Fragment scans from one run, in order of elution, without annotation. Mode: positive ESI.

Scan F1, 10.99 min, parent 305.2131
303.137/100%
305.211/65%
165.101/58%
279.185/58%
261.154/48%
236.136/47%
261.180/47%
303.170/40%

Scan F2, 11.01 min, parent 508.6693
465.367/100%
441.298/97%
466.376/84%
205.126/59%
220.073/58%
439.153/58%
505.785/58%
214.809/56%
418.233/54%
469.354/53%
505.467/52%
162.100/51%
299.237/51%
318.293/51%

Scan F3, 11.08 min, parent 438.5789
371.159/100%
378.458/81%
242.286/69%
369.002/67%
273.254/65%
214.256/64%
240.269/60%
340.359/59%
107.106/56%
203.178/56%
304.975/56%
344.269/55%
345.426/55%
392.401/54%

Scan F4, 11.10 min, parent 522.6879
520.580/100%
270.316/73%
388.851/67%
142.942/52%
520.482/49%
320.860/48%
399.315/40%
418.700/40%
184.887/39%
456.833/38%
252.881/36%
485.779/34%
370.008/34%
519.380/34%

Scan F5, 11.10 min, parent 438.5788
436.406/100%
365.805/96%
371.167/88%
436.497/88%
379.213/82%
222.132/79%
241.171/79%
337.845/79%
423.367/79%
215.106/77%
312.324/77%
298.311/75%
354.300/75%
214.250/74%

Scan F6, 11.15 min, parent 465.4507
463.351/100%
226.948/60%
463.786/48%
158.960/37%
463.308/27%
200.059/22%
421.352/22%
387.412/20%
425.882/19%
170.097/18%
462.927/18%
221.043/18%
442.343/17%
332.824/17%

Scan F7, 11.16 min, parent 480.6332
441.296/100%
154.094/85%
339.270/85%
443.336/85%
410.226/82%
361.964/69%
462.392/69%
464.480/69%
137.060/66%
460.677/66%
393.286/64%
270.319/63%
285.135/61%
386.852/61%

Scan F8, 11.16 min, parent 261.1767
227.177/100%
243.113/86%
259.084/81%
259.116/79%
133.981/77%
180.982/77%
220.097/77%
259.283/75%
259.029/74%
105.954/67%
259.177/67%

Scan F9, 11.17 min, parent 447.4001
243.942/100%
226.948/49%
445.240/43%
242.926/39%
445.318/39%
405.315/34%
406.322/31%
158.961/28%
311.123/28%
182.891/27%
268.241/27%
252.875/26%
109.095/26%
445.771/26%

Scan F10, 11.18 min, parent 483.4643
480.550/100%
481.553/63%
481.364/25%
481.263/23%
441.292/20%
447.321/19%
257.155/13%
257.312/12%
310.870/12%
145.098/10%
244.143/10%
139.040/10%
420.225/10%
271.166/9%

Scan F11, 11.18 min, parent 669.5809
226.948/100%
667.440/94%
667.504/71%
399.288/56%
667.389/55%
311.295/53%
485.411/51%
666.444/51%
250.176/46%
262.187/44%
307.926/44%
599.374/44%
456.195/42%
287.168/42%

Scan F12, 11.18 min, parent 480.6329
477.369/100%
228.237/98%
400.223/96%
242.285/95%
245.148/95%
408.410/95%
206.085/91%
313.740/89%
199.092/87%
256.261/85%
411.206/85%
257.146/84%
272.163/80%
442.280/80%

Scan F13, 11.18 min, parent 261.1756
259.018/100%
259.077/100%
238.159/86%
217.169/84%
259.144/84%
141.982/82%
158.102/80%
259.282/80%
259.212/78%
76.055/73%

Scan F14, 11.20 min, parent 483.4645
480.550/100%
481.551/82%
481.265/26%
257.154/25%
447.323/17%
272.171/16%
481.362/9%
480.340/9%
481.822/8%
443.340/8%
445.352/8%
165.098/8%
377.328/8%
164.924/8%

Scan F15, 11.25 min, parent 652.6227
649.447/100%
634.504/51%
226.950/50%
650.426/46%
447.901/45%
122.096/35%
313.263/35%
446.858/35%
620.411/34%
650.550/33%
395.189/33%
396.702/33%
142.937/31%
294.942/31%

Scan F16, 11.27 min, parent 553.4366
497.278/100%
498.280/45%
550.626/11%
551.348/9%
441.211/8%
499.285/8%
551.630/7%
142.935/5%
226.949/3%
362.929/3%
508.545/3%
519.331/3%
216.916/3%
254.288/3%

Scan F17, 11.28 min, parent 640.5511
570.320/100%
233.157/87%
637.438/79%
320.878/75%
563.502/74%
570.444/68%
371.283/67%
413.228/67%
638.957/67%
108.080/64%
638.431/64%
588.470/63%
638.400/62%
571.523/61%

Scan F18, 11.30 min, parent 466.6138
463.351/100%
464.520/97%
463.285/79%
464.824/47%
186.096/46%
269.190/45%
430.419/37%
434.416/37%
160.031/36%
463.776/36%
175.880/34%
218.917/34%
203.067/34%
465.060/34%

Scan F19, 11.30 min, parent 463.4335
226.952/100%
461.339/67%
158.962/38%
191.141/32%
423.322/30%
443.393/29%
460.795/27%
170.026/26%
263.128/26%
389.105/26%
409.862/26%
334.200/24%
437.266/24%
247.198/24%

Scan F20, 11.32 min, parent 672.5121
669.464/100%
669.968/96%
670.465/66%
670.958/25%
142.934/13%
226.951/13%
283.263/13%
634.397/11%
574.425/10%
669.597/10%
116.073/9%
362.926/8%
636.495/8%
668.668/8%

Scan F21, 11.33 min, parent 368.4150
282.316/100%
326.342/59%
283.317/38%
284.321/14%
308.337/10%
327.349/10%
286.925/10%
268.296/9%
184.885/8%
239.136/7%
366.289/7%
282.112/7%
366.100/7%
301.240/7%

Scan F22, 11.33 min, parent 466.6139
464.352/100%
226.955/59%
463.358/46%
422.349/40%
438.971/35%
463.769/34%
464.662/34%
258.226/32%
390.331/32%
443.666/32%
464.516/32%
197.964/29%
338.219/29%
447.316/29%

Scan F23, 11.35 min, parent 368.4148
282.314/100%
326.340/84%
327.341/37%
308.329/35%
283.320/23%
328.342/18%
161.020/14%
252.884/14%
135.084/13%
235.036/13%
365.140/12%
162.009/12%
301.171/12%
226.950/12%

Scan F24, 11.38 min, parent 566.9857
362.924/100%
226.951/92%
430.915/49%
294.941/30%
565.483/25%
158.962/23%
564.643/21%
522.558/20%
564.463/13%
364.923/13%
565.327/12%
258.098/11%
328.344/11%
532.349/11%

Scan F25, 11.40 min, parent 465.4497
463.354/100%
463.293/49%
226.951/47%
463.783/24%
462.355/19%
273.804/18%
358.147/16%
456.403/15%
158.963/14%
228.965/14%
422.391/14%
144.134/14%
418.461/14%
462.322/14%

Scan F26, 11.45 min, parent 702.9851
430.916/100%
226.951/57%
158.965/55%
701.424/29%
566.888/25%
362.924/25%
498.907/24%
700.610/23%
698.991/16%
669.474/15%
634.415/15%
699.548/15%
682.795/12%
699.495/12%

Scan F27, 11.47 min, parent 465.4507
463.362/100%
399.303/35%
463.774/33%
382.678/31%
163.143/30%
226.950/30%
93.069/28%
231.147/28%
284.812/25%
367.250/25%
158.968/24%
419.308/23%
435.347/23%
190.902/23%

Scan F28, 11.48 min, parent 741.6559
656.485/100%
608.877/76%
672.417/75%
671.393/72%
739.404/67%
655.493/65%
164.921/62%
570.463/59%
362.932/51%
226.949/48%
299.209/41%
177.129/39%
232.905/39%
561.988/39%

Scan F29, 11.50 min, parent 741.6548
655.495/100%
226.949/79%
142.938/74%
269.971/41%
208.124/40%
362.921/40%
315.236/35%
162.085/35%
320.869/35%
380.331/34%
641.966/34%
739.369/34%
576.971/33%
656.500/33%

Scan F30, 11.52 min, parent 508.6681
506.563/100%
470.344/57%
371.158/54%
505.339/54%
469.335/52%
226.952/50%
256.265/49%
256.305/46%
249.111/40%
271.321/33%
370.155/32%
505.835/32%
235.253/30%
463.360/30%

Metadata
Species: Cyanobacteria
Acquired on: maXis
Preparation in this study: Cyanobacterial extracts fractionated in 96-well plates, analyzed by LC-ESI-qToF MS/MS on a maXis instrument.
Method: LC-ESI-qToF MS/MS, maXis
Data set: Cyanobacteria
Accession: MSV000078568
